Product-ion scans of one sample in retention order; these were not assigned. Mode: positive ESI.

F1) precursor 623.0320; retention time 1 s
(623.031;100)
(540.007;75)
(477.988;27)
(558.018;22)
(475.995;13)
(455.989;12)
(541.016;10)
(393.972;9)
(413.980;8)
(415.973;6)
(125.993;5)
(559.017;5)
(478.997;4)
(373.969;4)
(457.981;4)
(331.953;4)

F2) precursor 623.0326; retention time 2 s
(623.032;100)
(540.007;82)
(477.991;29)
(558.017;25)
(475.996;19)
(455.990;16)
(393.971;13)
(541.009;11)
(415.972;11)
(331.954;10)
(413.979;10)
(351.963;6)
(291.940;5)
(395.976;4)
(478.989;4)
(416.965;4)
(311.952;4)

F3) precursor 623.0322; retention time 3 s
(623.032;100)
(540.006;93)
(477.989;41)
(558.018;32)
(475.994;20)
(393.969;18)
(415.973;16)
(455.986;16)
(413.979;10)
(541.010;9)
(331.953;8)
(373.962;7)
(351.962;7)
(289.943;6)
(125.993;5)
(478.997;4)
(456.990;4)

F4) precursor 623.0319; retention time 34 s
(623.033;100)
(540.005;74)
(477.990;27)
(558.019;26)
(475.997;15)
(393.973;13)
(541.005;10)
(413.978;9)
(415.976;8)
(455.985;7)
(351.958;6)
(457.980;5)
(331.955;4)
(289.944;4)

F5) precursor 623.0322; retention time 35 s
(623.031;100)
(540.007;72)
(477.992;28)
(558.015;22)
(455.988;18)
(393.970;17)
(475.995;16)
(541.011;9)
(415.973;8)
(331.959;7)
(351.965;6)
(559.017;6)
(457.976;5)
(413.981;5)
(289.945;4)
(269.938;4)

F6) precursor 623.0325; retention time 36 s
(623.032;100)
(540.005;77)
(477.988;44)
(558.017;24)
(455.989;15)
(475.995;14)
(393.972;14)
(541.012;11)
(415.973;9)
(331.958;7)
(457.986;7)
(559.013;6)
(413.978;5)
(351.964;5)
(289.945;5)
(373.964;4)
(416.960;4)
(353.953;4)

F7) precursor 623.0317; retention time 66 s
(623.032;100)
(540.006;72)
(558.018;27)
(477.991;27)
(475.996;18)
(455.988;12)
(393.974;12)
(415.976;11)
(413.978;10)
(541.008;9)
(331.956;7)
(457.986;7)
(351.959;5)
(353.954;4)
(559.020;4)

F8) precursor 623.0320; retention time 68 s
(623.033;100)
(540.005;83)
(477.990;38)
(558.017;29)
(393.971;19)
(455.991;18)
(475.993;17)
(413.976;12)
(541.006;10)
(331.955;8)
(457.986;7)
(415.969;6)
(290.932;6)
(395.968;4)
(269.940;4)
(333.948;4)
(291.941;3)

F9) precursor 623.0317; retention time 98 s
(623.033;100)
(540.004;75)
(477.989;33)
(558.017;26)
(475.994;17)
(455.990;15)
(393.971;11)
(415.977;10)
(541.010;10)
(413.980;10)
(290.927;5)
(373.960;4)
(269.936;4)
(411.991;4)
(331.962;4)

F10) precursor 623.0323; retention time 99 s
(623.030;100)
(540.007;87)
(477.990;24)
(558.016;22)
(393.972;16)
(455.989;15)
(475.995;14)
(413.979;11)
(415.974;9)
(541.005;8)
(331.957;8)
(333.950;6)
(351.962;5)
(395.971;5)
(478.995;4)
(373.966;4)
(559.015;4)
(329.960;4)

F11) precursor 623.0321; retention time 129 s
(623.032;100)
(540.006;80)
(477.989;33)
(558.016;30)
(393.973;24)
(475.996;19)
(455.989;18)
(415.973;13)
(413.978;11)
(331.955;11)
(541.012;10)
(351.963;7)
(290.929;5)
(478.987;5)
(289.944;4)
(291.938;4)
(457.983;4)
(125.993;4)

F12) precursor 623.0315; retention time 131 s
(623.033;100)
(540.007;87)
(477.991;34)
(558.020;28)
(475.996;16)
(455.991;14)
(415.974;11)
(541.013;11)
(393.970;11)
(331.956;10)
(413.974;7)
(559.019;5)
(494.002;4)
(351.956;4)
(478.984;4)
(309.954;3)

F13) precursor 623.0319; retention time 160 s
(623.032;100)
(540.007;89)
(477.990;34)
(558.016;29)
(475.991;22)
(393.972;15)
(455.990;13)
(413.978;11)
(415.977;10)
(541.006;8)
(351.961;6)
(331.954;6)
(289.945;4)

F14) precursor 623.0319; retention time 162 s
(623.031;100)
(540.007;74)
(477.991;27)
(558.018;21)
(455.992;14)
(475.998;14)
(393.970;10)
(541.011;9)
(413.974;7)
(331.958;6)
(457.988;6)
(415.975;6)
(351.966;5)
(395.966;5)
(352.946;4)
(353.955;4)

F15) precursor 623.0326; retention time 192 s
(623.034;100)
(540.007;91)
(558.014;34)
(477.991;33)
(475.993;22)
(393.972;19)
(455.993;14)
(351.961;12)
(541.007;12)
(413.977;10)
(415.973;10)
(331.953;8)
(289.944;8)
(457.983;6)
(287.946;6)
(353.955;5)
(125.993;5)
(391.975;5)

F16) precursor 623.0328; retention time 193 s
(623.030;100)
(540.006;91)
(477.994;31)
(558.019;25)
(475.992;13)
(415.973;11)
(455.986;10)
(393.973;10)
(541.010;8)
(413.975;8)
(351.963;7)
(331.956;7)
(457.987;5)
(478.983;5)
(395.971;4)
(416.959;4)

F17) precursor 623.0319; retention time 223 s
(623.032;100)
(540.006;75)
(477.990;24)
(558.017;21)
(415.975;12)
(475.996;12)
(393.971;11)
(455.987;10)
(541.008;10)
(413.976;8)
(331.954;6)
(478.991;5)
(289.946;5)
(457.984;4)
(351.962;4)
(267.942;4)

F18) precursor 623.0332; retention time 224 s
(623.031;100)
(540.006;99)
(558.016;31)
(477.988;30)
(475.991;20)
(393.972;19)
(455.986;17)
(541.010;13)
(415.972;12)
(413.977;9)
(351.959;7)
(457.980;7)
(331.957;6)
(352.943;4)
(391.977;4)

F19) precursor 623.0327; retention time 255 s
(623.030;100)
(540.006;76)
(477.990;27)
(558.016;21)
(475.992;13)
(393.972;12)
(455.991;11)
(541.008;9)
(331.954;9)
(415.971;9)
(559.017;6)
(413.980;6)
(457.983;5)
(478.989;5)
(269.938;4)

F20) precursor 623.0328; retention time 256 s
(623.032;100)
(540.006;88)
(477.991;37)
(558.019;21)
(455.986;18)
(475.995;18)
(393.972;15)
(413.978;11)
(415.975;10)
(541.012;8)
(457.989;7)
(331.953;7)
(478.991;5)
(353.953;4)
(351.962;4)
(289.944;4)
(311.946;3)
(373.966;3)

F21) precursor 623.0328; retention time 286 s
(623.032;100)
(540.007;76)
(477.989;25)
(558.016;21)
(475.994;13)
(455.991;13)
(413.975;10)
(331.956;10)
(415.974;10)
(393.972;10)
(541.008;10)
(351.961;6)
(478.987;4)
(373.964;3)
(371.971;3)
(353.958;3)

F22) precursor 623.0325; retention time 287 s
(623.032;100)
(540.006;82)
(477.988;28)
(558.018;19)
(475.992;15)
(393.973;15)
(455.987;13)
(415.971;11)
(541.008;10)
(413.977;10)
(289.942;6)
(457.983;6)
(331.956;5)
(478.991;5)
(391.972;4)
(351.964;4)
(395.963;4)
(373.967;4)

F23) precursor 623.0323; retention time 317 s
(623.031;100)
(540.005;80)
(558.018;25)
(477.991;23)
(393.972;18)
(455.989;18)
(475.995;16)
(331.954;11)
(415.974;10)
(413.975;9)
(541.010;9)
(457.987;5)
(373.965;4)
(351.968;4)

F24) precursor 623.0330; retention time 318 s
(623.032;100)
(540.008;83)
(477.993;34)
(558.019;21)
(475.995;16)
(455.989;13)
(393.972;8)
(413.980;7)
(415.972;7)
(541.008;5)
(351.960;4)
(559.026;3)
(457.985;3)

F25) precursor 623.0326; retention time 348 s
(623.031;100)
(540.007;66)
(477.988;24)
(558.017;18)
(475.994;17)
(393.973;12)
(455.987;11)
(541.008;9)
(331.955;7)
(457.984;6)
(415.977;6)
(351.962;6)
(353.957;5)
(395.971;3)
(329.962;3)
(478.995;3)
(391.978;3)

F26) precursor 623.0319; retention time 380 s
(623.032;100)
(540.006;86)
(477.990;28)
(558.016;25)
(393.972;22)
(455.987;18)
(475.996;14)
(331.954;10)
(541.016;10)
(415.973;8)
(413.976;8)
(289.942;5)
(395.971;4)
(373.969;4)

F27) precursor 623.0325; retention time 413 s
(623.031;100)
(540.009;70)
(477.990;34)
(558.023;28)
(475.993;17)
(393.974;15)
(455.988;15)
(541.012;11)
(415.974;10)
(351.963;9)
(413.982;8)
(478.991;5)
(331.951;4)
(352.947;4)
(291.944;4)
(289.944;3)

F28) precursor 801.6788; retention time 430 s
(184.074;100)
(185.079;11)
(623.505;11)
(601.522;7)
(747.489;6)
(184.041;6)
(783.686;6)

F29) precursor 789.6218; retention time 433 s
(184.075;100)
(786.596;33)
(785.588;13)
(787.603;12)
(787.670;8)
(185.077;7)
(785.649;4)
(789.616;3)

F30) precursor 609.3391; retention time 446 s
(609.338;100)
(607.330;15)

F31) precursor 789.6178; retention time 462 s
(184.075;100)
(786.597;38)
(787.603;21)
(785.587;17)
(787.663;10)
(185.080;8)
(789.613;5)
(186.078;2)

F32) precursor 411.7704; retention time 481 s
(345.212;100)
(319.194;76)
(337.208;62)
(86.098;32)
(346.216;31)
(363.218;18)
(163.019;17)
(320.199;16)
(338.209;13)
(295.193;10)
(409.225;8)
(355.211;8)
(321.194;8)
(339.221;8)
(341.233;7)
(125.004;6)
(403.302;5)
(240.033;5)

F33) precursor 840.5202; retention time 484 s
(184.075;100)
(780.560;38)
(782.566;29)
(781.546;16)
(837.679;13)
(836.612;12)
(778.607;11)
(721.471;11)
(783.580;10)
(185.076;9)
(86.099;9)
(597.487;7)
(838.654;7)
(654.628;7)
(724.489;7)
(777.557;7)
(781.504;7)
(837.614;6)

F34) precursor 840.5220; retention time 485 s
(184.075;100)
(780.549;36)
(782.560;26)
(837.674;21)
(781.562;16)
(185.077;14)
(783.562;14)
(724.491;12)
(146.980;11)
(778.603;10)
(837.602;9)
(86.096;9)
(836.679;8)
(836.615;7)
(808.561;7)
(653.541;7)
(782.511;6)
(779.627;6)

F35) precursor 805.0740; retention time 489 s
(184.075;100)
(747.493;20)
(801.680;19)
(802.686;14)
(749.512;14)
(748.502;9)
(86.099;6)
(625.522;5)
(750.522;5)
(146.981;4)
(185.079;4)
(623.493;4)
(748.569;3)
(780.552;3)
(478.328;3)
(782.550;3)
(462.897;3)
(796.594;2)

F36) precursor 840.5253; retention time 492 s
(184.075;100)
(780.551;18)
(782.567;18)
(654.616;13)
(837.621;13)
(837.675;12)
(783.569;11)
(836.600;10)
(781.548;10)
(721.474;10)
(146.983;10)
(185.079;9)
(653.608;9)
(654.553;8)
(838.635;7)
(779.610;7)
(778.597;5)
(753.581;5)

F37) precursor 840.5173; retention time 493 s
(184.074;100)
(782.560;19)
(837.607;15)
(780.549;15)
(782.620;15)
(146.982;12)
(836.661;12)
(721.477;11)
(837.680;11)
(783.575;9)
(781.615;8)
(838.618;8)
(840.511;7)
(784.560;7)
(185.080;7)
(781.570;7)
(722.539;7)
(778.533;6)

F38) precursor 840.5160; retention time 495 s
(184.075;100)
(780.549;30)
(781.550;21)
(782.561;21)
(836.607;13)
(837.690;12)
(723.485;11)
(778.605;9)
(185.078;9)
(837.609;8)
(836.668;7)
(840.522;7)
(808.592;6)
(186.081;6)
(146.980;6)
(777.595;6)
(597.488;6)
(655.616;5)

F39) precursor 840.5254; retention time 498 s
(184.075;100)
(780.550;29)
(836.609;16)
(781.552;15)
(783.570;14)
(838.623;10)
(837.603;10)
(597.482;9)
(721.481;9)
(782.567;9)
(782.613;9)
(837.665;8)
(146.981;8)
(836.679;7)
(840.523;7)
(778.611;7)
(838.687;7)
(781.610;7)

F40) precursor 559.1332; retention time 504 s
(559.132;100)
(357.070;8)
(225.064;7)
(223.066;7)
(195.098;4)
(73.048;4)
(285.011;3)

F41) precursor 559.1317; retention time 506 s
(559.131;100)
(223.063;5)
(284.051;5)
(225.067;5)
(269.002;4)
(407.200;3)
(287.008;3)

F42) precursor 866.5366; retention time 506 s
(808.584;100)
(806.562;45)
(809.590;41)
(603.529;33)
(749.505;22)
(807.564;18)
(810.591;18)
(184.073;17)
(866.525;13)
(146.984;12)
(747.491;9)
(623.496;9)
(604.546;8)
(751.513;8)
(606.557;8)
(780.540;7)
(748.501;7)
(748.573;7)

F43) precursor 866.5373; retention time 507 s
(808.581;100)
(809.586;46)
(806.562;37)
(866.543;22)
(603.531;20)
(749.510;18)
(810.584;18)
(807.574;15)
(604.537;13)
(809.652;13)
(625.514;12)
(747.489;12)
(146.983;11)
(807.641;10)
(750.522;10)
(624.526;8)
(864.526;7)
(184.076;7)

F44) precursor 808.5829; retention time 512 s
(184.075;100)
(808.578;19)
(146.983;15)
(749.506;11)
(625.514;10)
(806.563;7)
(750.510;7)
(603.535;5)
(185.078;4)
(626.520;4)
(747.489;4)
(623.499;3)
(86.098;3)
(627.524;3)

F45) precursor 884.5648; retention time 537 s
(627.535;100)
(628.537;34)
(341.305;27)
(629.536;13)
(816.583;10)
(342.310;9)
(283.020;6)
(305.982;6)
(502.330;6)
(284.001;5)
(821.645;4)
(123.118;4)
(97.102;4)
(823.671;4)
(184.079;4)
(764.567;3)
(765.566;3)
(133.100;3)

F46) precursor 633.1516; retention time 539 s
(633.146;100)
(357.064;5)
(225.060;2)
(355.068;2)
(281.054;2)
(358.064;2)
(223.068;2)
(73.048;2)
(282.049;2)
(285.010;2)
(351.175;2)
(301.055;1)

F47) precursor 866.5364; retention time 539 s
(808.579;100)
(809.579;47)
(749.506;28)
(810.584;22)
(866.539;22)
(184.074;21)
(806.559;21)
(603.538;20)
(809.635;17)
(750.501;17)
(747.488;12)
(86.098;10)
(807.628;10)
(751.524;9)
(604.531;9)
(605.539;8)
(146.984;8)
(626.535;8)

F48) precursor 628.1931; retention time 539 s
(355.070;100)
(223.064;64)
(356.070;48)
(371.099;35)
(299.061;31)
(281.049;27)
(285.012;25)
(266.996;21)
(357.072;19)
(341.016;17)
(429.092;13)
(625.319;12)
(359.028;12)
(287.007;11)
(297.083;11)
(358.074;11)
(342.021;10)
(224.063;10)

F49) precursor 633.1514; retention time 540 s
(633.148;100)
(357.068;4)
(355.074;3)
(372.102;3)
(343.017;3)
(299.063;2)
(371.103;2)
(268.298;2)
(268.001;2)
(225.052;2)
(224.058;2)
(223.070;2)
(391.229;2)
(283.035;2)
(285.014;1)
(284.047;1)

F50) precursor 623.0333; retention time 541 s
(623.029;100)
(540.004;79)
(558.016;26)
(477.985;18)
(475.989;15)
(455.986;14)
(413.980;13)
(415.972;7)
(393.972;7)
(457.980;6)
(351.960;6)
(353.955;5)
(411.985;5)
(541.011;5)
(602.006;4)
(355.072;4)
(542.017;4)
(311.948;4)

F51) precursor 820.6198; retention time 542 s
(184.074;100)
(816.581;14)
(185.077;12)
(817.568;11)
(757.519;10)
(758.520;8)
(633.522;7)
(818.594;7)
(146.982;7)
(86.097;5)
(764.591;4)
(186.080;3)
(764.545;3)
(759.510;3)
(816.690;3)
(634.523;3)
(820.618;2)

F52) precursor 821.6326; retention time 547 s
(184.074;100)
(185.076;12)
(817.600;7)
(758.515;7)
(764.577;6)
(759.519;5)
(821.641;5)
(818.599;4)
(762.571;3)
(765.551;3)
(765.608;3)
(125.001;3)
(186.078;3)
(641.590;2)
(86.098;2)
(640.586;2)

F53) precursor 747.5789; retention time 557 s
(184.075;100)
(605.550;40)
(606.557;15)
(185.076;8)
(124.999;5)
(308.287;4)
(607.556;4)
(744.585;4)
(603.538;3)
(186.077;2)
(745.608;2)
(745.549;2)

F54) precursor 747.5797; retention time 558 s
(184.075;100)
(605.546;42)
(606.550;15)
(185.079;9)
(607.561;7)
(744.581;3)
(603.532;3)
(413.264;3)
(341.299;2)
(267.267;2)
(125.000;2)

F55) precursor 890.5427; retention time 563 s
(832.578;100)
(627.534;92)
(833.583;51)
(628.533;42)
(629.546;33)
(341.305;30)
(773.508;26)
(630.550;12)
(835.664;11)
(774.513;10)
(649.523;10)
(269.225;8)
(834.597;6)
(808.575;6)
(203.185;5)
(835.591;5)
(343.260;4)
(775.518;4)

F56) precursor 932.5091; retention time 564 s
(305.984;100)
(932.505;95)
(286.992;14)
(306.980;14)
(307.986;11)
(630.271;11)
(930.539;10)
(790.562;8)
(809.578;8)
(830.599;6)
(808.588;6)
(303.987;6)
(184.074;6)
(506.368;6)
(810.581;6)
(893.038;5)
(810.643;5)
(882.543;5)

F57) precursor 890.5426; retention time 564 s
(832.579;100)
(627.530;93)
(833.582;51)
(628.537;48)
(341.303;25)
(773.507;25)
(629.551;19)
(630.552;17)
(834.595;16)
(890.536;14)
(835.663;11)
(835.612;10)
(774.524;10)
(649.513;9)
(808.583;6)
(283.020;6)
(284.002;5)
(887.556;5)

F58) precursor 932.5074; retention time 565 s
(932.501;100)
(305.982;87)
(286.990;11)
(306.983;9)
(303.985;8)
(184.071;8)
(630.281;8)
(930.515;6)
(307.982;5)
(808.582;5)
(809.584;4)
(288.973;4)
(794.563;4)
(257.963;4)
(831.558;4)
(761.590;4)
(929.539;4)
(807.647;4)

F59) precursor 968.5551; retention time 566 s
(832.581;100)
(833.578;42)
(773.506;33)
(834.590;18)
(835.677;12)
(808.581;12)
(228.143;8)
(326.010;7)
(325.017;6)
(649.513;6)
(835.591;6)
(774.515;6)

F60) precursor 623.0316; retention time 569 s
(623.028;100)
(540.003;93)
(477.986;33)
(558.016;29)
(393.973;16)
(455.987;12)
(475.988;10)
(541.010;10)
(415.973;9)
(331.955;8)
(413.974;6)
(291.942;6)
(290.927;5)
(351.971;5)
(395.966;4)
(559.022;4)
(289.948;4)
(416.970;4)

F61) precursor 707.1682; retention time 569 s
(707.166;100)
(184.075;17)
(355.071;9)
(281.058;6)
(357.069;5)
(299.097;5)
(430.108;5)
(371.097;3)
(198.861;3)
(431.093;3)
(185.077;3)
(282.058;3)
(563.538;3)
(297.080;3)
(283.051;3)

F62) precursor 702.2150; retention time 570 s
(355.073;100)
(281.053;39)
(371.102;35)
(429.089;35)
(223.065;33)
(359.031;29)
(285.009;29)
(341.018;25)
(356.071;24)
(184.075;22)
(73.049;19)
(299.062;17)
(297.081;17)
(372.099;16)
(224.065;16)
(267.002;13)
(373.092;13)
(358.070;11)

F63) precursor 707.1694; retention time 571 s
(707.165;100)
(184.074;8)
(355.069;6)
(356.071;5)
(357.065;3)
(341.015;3)
(373.101;3)
(287.009;3)
(223.062;2)
(359.026;2)
(361.020;2)
(185.079;2)
(225.061;2)
(267.000;2)
(362.029;2)
(342.014;2)
(226.064;1)
(281.052;1)

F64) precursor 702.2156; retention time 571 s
(355.070;100)
(371.101;40)
(356.070;35)
(223.065;33)
(359.029;32)
(341.018;31)
(299.067;31)
(184.073;27)
(429.091;27)
(430.092;15)
(357.064;14)
(281.052;14)
(285.012;14)
(167.059;11)
(297.085;11)
(342.023;11)
(266.999;9)
(432.085;9)

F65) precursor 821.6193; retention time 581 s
(184.074;100)
(818.595;22)
(821.622;18)
(819.604;14)
(185.077;8)
(818.697;6)
(810.602;6)
(811.600;6)
(817.581;5)
(773.500;5)
(817.700;4)
(758.522;4)
(812.616;4)
(198.099;4)
(186.076;4)
(808.572;3)
(755.605;3)
(809.645;3)

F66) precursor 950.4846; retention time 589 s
(782.562;100)
(783.564;28)
(723.489;17)
(808.581;15)
(832.585;15)
(834.582;9)
(184.075;9)
(833.572;8)
(786.594;8)
(784.561;7)
(809.578;6)
(809.655;6)
(86.098;6)
(305.988;5)
(325.000;5)
(810.577;4)
(835.588;4)
(487.383;4)

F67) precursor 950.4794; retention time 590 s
(782.565;100)
(783.568;43)
(832.565;19)
(723.488;15)
(833.581;13)
(808.579;12)
(184.073;9)
(724.481;8)
(784.566;8)
(835.573;8)
(810.586;7)
(786.620;7)
(773.492;6)
(834.603;6)
(780.555;6)
(809.640;6)
(146.982;5)
(443.193;5)

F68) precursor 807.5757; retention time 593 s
(184.074;100)
(185.078;2)

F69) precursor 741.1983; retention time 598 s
(184.074;100)
(281.051;15)
(299.064;12)
(415.034;10)
(341.015;9)
(147.067;7)
(185.077;6)
(359.029;6)
(149.046;6)
(239.098;6)
(221.084;6)
(355.072;5)
(429.082;5)
(283.049;5)
(282.054;4)
(300.062;4)
(360.025;4)
(342.019;4)

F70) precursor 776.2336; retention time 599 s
(184.074;100)
(355.069;49)
(371.101;24)
(223.065;13)
(281.053;13)
(356.071;11)
(357.068;11)
(297.082;10)
(429.087;10)
(299.066;9)
(359.029;9)
(185.080;9)
(430.084;9)
(341.018;8)
(146.981;8)
(373.100;7)
(445.117;6)
(723.488;6)

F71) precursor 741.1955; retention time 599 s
(184.075;100)
(281.051;14)
(299.061;11)
(359.029;9)
(415.033;6)
(355.067;6)
(147.067;5)
(282.055;5)
(221.087;5)
(300.065;5)
(283.049;4)
(341.019;4)
(149.045;4)
(416.035;4)
(185.078;4)
(605.548;3)
(86.097;3)
(360.027;3)

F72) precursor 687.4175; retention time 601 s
(687.415;100)
(685.430;54)
(685.542;8)
(197.084;5)
(430.066;5)
(295.121;5)

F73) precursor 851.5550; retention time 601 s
(782.565;100)
(184.074;76)
(783.559;23)
(723.489;21)
(505.345;15)
(146.981;11)
(560.264;9)
(724.502;8)
(504.345;8)
(185.075;7)
(848.627;7)
(849.651;7)
(451.206;6)
(784.539;6)
(599.493;6)
(509.255;6)

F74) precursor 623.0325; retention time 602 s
(623.029;100)
(540.004;83)
(558.014;30)
(477.991;28)
(331.951;15)
(393.966;13)
(415.969;12)
(475.991;12)
(541.001;10)
(455.991;9)
(413.978;9)
(351.954;7)
(352.944;5)
(373.961;5)
(353.954;5)
(249.147;4)
(371.964;4)
(391.977;4)

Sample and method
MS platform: maXis
Sample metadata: run type: blank
Study: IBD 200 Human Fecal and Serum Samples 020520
